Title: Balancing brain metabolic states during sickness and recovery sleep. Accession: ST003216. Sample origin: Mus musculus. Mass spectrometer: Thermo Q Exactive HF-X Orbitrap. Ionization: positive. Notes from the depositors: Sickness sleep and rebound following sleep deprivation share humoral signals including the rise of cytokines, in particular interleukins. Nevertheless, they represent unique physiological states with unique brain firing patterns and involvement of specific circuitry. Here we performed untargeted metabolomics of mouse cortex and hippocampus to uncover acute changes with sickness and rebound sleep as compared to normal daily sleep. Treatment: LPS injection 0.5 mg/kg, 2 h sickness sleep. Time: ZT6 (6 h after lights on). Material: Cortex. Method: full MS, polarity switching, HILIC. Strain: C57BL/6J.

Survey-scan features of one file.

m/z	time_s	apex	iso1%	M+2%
310.1129	559	4.3e5	-	-
98.0236	560	6.2e6	-	-
134.0567	560	4.3e6	-	-
198.0523	560	2.6e6	-	-
455.0641	560	1.4e6	-	-
175.3777	560	1.1e6	-	-
176.7364	560	1.1e6	-	-
134.0367	560	1.0e6	-	-
134.0520	560	9.6e5	-	-
157.0608	560	9.3e5	-	-
99.0076	560	8.8e5	-	-
242.0593	560	7.8e5	-	-
177.0392	560	6.5e5	-	-
111.0552	560	6.1e5	-	-
123.1168	560	6.1e5	-	-
92.0464	560	4.2e5	-	-
431.1184	561	6.0e6	-	-
134.0476	561	5.5e6	11	78
70.0287	561	5.1e6	-	-
177.0526	561	4.6e6	-	-
351.1030	561	4.5e6	18	-
134.0329	561	4.0e6	-	-
134.0485	561	3.5e6	17	-
193.0819	561	1.7e6	-	-
158.0295	561	1.5e6	-	-
439.1043	561	1.4e6	-	-
175.0714	561	1.1e6	-	-
162.0582	561	9.9e5	-	-
159.0418	561	9.7e5	-	-
646.1743	561	7.7e5	-	-
294.0399	561	6.2e5	-	-
216.0377	561	5.1e5	-	-
251.0871	562	5.6e6	-	-
238.0448	562	3.1e6	-	-
83.0603	562	2.3e6	-	-
285.1047	562	8.4e5	-	-
320.0366	562	7.6e5	-	-
254.0188	562	5.7e5	-	-
327.2525	562	5.2e5	-	-
314.1028	562	4.6e5	-	-
110.0569	564	6.0e6	-	-
171.1127	564	4.4e6	-	-
138.0581	564	1.6e6	-	-
158.0410	564	1.5e6	-	-
275.0521	564	1.5e6	-	-
102.1277	564	1.4e6	-	-
181.1082	564	1.0e6	-	-
228.1106	564	9.2e5	-	-
323.0015	564	7.6e5	-	-
488.3939	564	7.3e5	-	-
79.0430	564	5.9e5	-	-
213.0942	564	5.7e5	-	-
340.0276	564	5.0e5	-	-
285.1188	564	4.0e5	-	-
119.0896	564	3.8e5	-	-
129.1103	564	3.4e5	-	-
176.0465	565	2.1e6	-	-
210.0871	565	2.0e6	-	-
214.0111	565	1.7e6	-	-
309.1287	565	1.2e6	-	-
114.0605	565	1.2e6	-	-
219.0973	565	4.7e5	-	-
176.0377	566	4.5e6	-	-
184.0942	566	2.5e6	-	-
168.0436	566	1.2e6	-	-
252.1075	566	8.1e5	-	-
198.0872	566	6.3e5	-	-
446.1195	566	5.5e5	-	-
129.0657	566	5.2e5	-	-
391.2836	566	4.7e5	-	-
212.0712	566	4.3e5	-	-
150.0760	567	6.5e5	-	-
396.0621	567	4.0e5	-	-
330.0726	567	3.6e5	-	-
131.1179	567	3.5e5	-	-
194.0844	568	5.1e6	-	-
325.1059	568	9.3e5	-	-
384.0353	568	7.1e5	-	-
198.9531	568	4.4e5	-	-
116.1433	568	4.1e5	-	-
232.0368	568	3.8e5	-	-
352.0239	569	4.1e5	-	-
375.0020	569	3.7e5	-	-
125.0903	569	2.9e5	-	-
364.0722	569	2.8e5	-	-
118.0713	569	2.8e5	-	-
140.0107	570	4.4e6	-	-
384.1144	570	4.1e6	15	-
195.0028	570	3.3e6	-	-
278.0632	570	2.5e6	-	-
250.9980	570	1.8e6	-	-
184.0695	570	1.8e6	-	-
353.0200	570	1.6e6	-	-
164.0917	570	1.2e6	-	-
367.0162	570	1.1e6	-	-
176.9615	570	8.0e5	-	-
248.0527	570	8.0e5	-	-
458.0798	570	7.8e5	-	-
284.0526	570	7.4e5	-	-
119.0644	570	7.1e5	-	-
356.0864	570	6.6e5	-	-
335.0634	570	6.2e5	-	-
482.1974	570	5.5e5	-	-
252.0725	570	4.9e5	-	-
171.0764	570	4.2e5	-	-
248.0316	570	3.5e5	-	-
390.9615	570	3.2e5	-	-
190.0474	571	3.0e6	-	-
231.0974	571	2.5e6	13	-
97.0284	571	2.2e6	-	-
249.0632	571	1.9e6	-	-
405.0008	571	9.0e5	-	-
120.0655	571	6.8e5	-	-
207.1240	571	6.4e5	-	-
348.9844	571	5.4e5	-	-
276.0842	571	4.9e5	-	-
350.9691	571	4.8e5	-	-
210.9768	571	4.5e5	-	-
368.9798	571	4.4e5	-	-
320.0737	571	3.6e5	-	-
179.0485	571	3.4e5	-	-
199.0174	571	2.9e5	-	-
111.0804	571	2.8e5	-	-
151.0866	571	2.8e5	-	-
258.9839	571	2.8e5	-	-
302.0632	572	1.2e6	-	-
519.0382	572	5.7e5	-	-
271.1034	572	5.2e5	-	-
497.0562	574	3.0e6	12	-
113.0709	574	1.6e6	-	-
205.0819	574	1.4e6	-	-
378.0709	574	1.2e6	-	-
345.0713	574	7.4e5	-	-
264.0394	574	5.8e5	-	-
263.0871	574	5.7e5	-	-
114.0550	574	4.8e5	-	-
511.0962	574	4.3e5	-	-
420.1623	574	4.2e5	-	-
70.0652	574	3.0e5	-	-
194.0845	575	5.9e6	8	-
214.0907	575	4.6e6	-	-
649.0783	575	1.9e6	16	-
112.0505	575	1.2e6	-	-
210.1336	575	1.0e6	-	-
342.0693	575	8.5e5	-	-
164.0846	575	6.9e5	-	-
213.0946	575	6.8e5	-	-
106.0862	575	5.7e5	-	-
813.1494	575	5.2e5	-	-
265.1768	575	5.0e5	-	-
360.0604	575	4.5e5	-	-
501.0065	575	4.3e5	-	-
671.0606	575	4.2e5	-	-
165.1134	575	4.0e5	-	-
177.1000	575	3.7e5	-	-
97.0284	576	3.4e6	-	-
347.0247	576	1.3e6	13	-
360.1495	576	4.8e5	-	-
403.0201	576	3.1e5	-	-
336.1397	577	1.8e6	14	-
218.1135	577	1.2e6	-	-
112.5551	577	9.2e5	-	-
118.0791	578	2.4e6	-	-
190.1073	578	1.5e6	-	-
234.0770	578	6.4e5	-	-
246.1560	578	2.9e5	-	-
224.1028	579	3.1e6	11	-
156.0804	579	7.5e5	-	-
241.1232	579	6.3e5	-	-
156.0815	579	5.0e5	-	-
156.0930	579	3.8e5	-	-
121.0684	580	5.6e6	-	-
185.0769	580	4.4e6	-	-
98.9842	580	4.3e6	-	-
122.0811	580	3.3e6	-	-
176.9712	580	2.8e6	-	-
157.0739	580	9.7e5	-	-
188.0318	580	9.1e5	-	-
95.0604	580	8.3e5	-	-
260.0528	580	7.6e5	-	-
255.0642	580	7.1e5	-	-
93.0447	580	6.5e5	-	-
179.1291	580	5.3e5	-	-
582.0604	580	5.3e5	-	-
263.1112	580	5.2e5	-	-
212.1215	580	4.5e5	-	-
111.0682	580	4.0e5	-	-
176.0665	580	3.7e5	-	-
182.0561	580	3.5e5	-	-
149.1172	580	3.1e5	-	-
192.9873	580	3.1e5	-	-
187.0713	580	3.0e5	-	-
147.1127	580	2.7e5	-	-
180.1131	580	2.7e5	-	-
112.5551	581	2.1e6	-	-
171.0053	581	1.8e6	-	-
242.1265	581	1.5e6	-	-
121.5700	581	8.1e5	-	-
452.2168	581	4.7e5	-	-
151.0754	581	4.5e5	-	-
